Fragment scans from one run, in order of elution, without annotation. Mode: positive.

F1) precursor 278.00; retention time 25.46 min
(277.12 100.00), (278.20 27.93).

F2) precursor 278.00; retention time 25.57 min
(277.13 100.00), (278.10 32.59), (278.28 2.58).

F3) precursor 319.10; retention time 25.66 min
(317.05 53.66), (317.24 19.96), (319.07 100.00).

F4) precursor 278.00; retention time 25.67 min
(276.21 45.67), (278.09 100.00), (278.32 8.43).

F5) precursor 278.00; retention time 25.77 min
(276.11 87.47), (277.94 100.00), (278.30 33.82).

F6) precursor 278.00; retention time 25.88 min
(276.09 100.00), (277.93 99.79), (278.14 19.17), (278.33 12.33).

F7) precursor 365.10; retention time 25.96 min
(364.09 2.43), (365.19 100.00).

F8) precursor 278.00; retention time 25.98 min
(276.17 100.00), (277.83 31.97), (278.14 13.31).

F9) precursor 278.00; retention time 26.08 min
(276.17 100.00), (277.84 48.26), (278.08 22.35).

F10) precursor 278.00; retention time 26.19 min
(276.11 100.00), (277.83 35.74), (278.07 30.94).

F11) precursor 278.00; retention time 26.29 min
(263.94 15.12), (276.10 100.00), (277.97 33.26), (278.11 13.22).

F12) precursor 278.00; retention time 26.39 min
(263.94 9.56), (276.02 47.63), (277.99 100.00).

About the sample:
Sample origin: Heteropterys umbellata
Mass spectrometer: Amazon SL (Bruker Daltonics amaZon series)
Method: LC-MS/MS MRM positive mode, ion trap
Extract: 80% ethanol
Material: stem bark
Dataset: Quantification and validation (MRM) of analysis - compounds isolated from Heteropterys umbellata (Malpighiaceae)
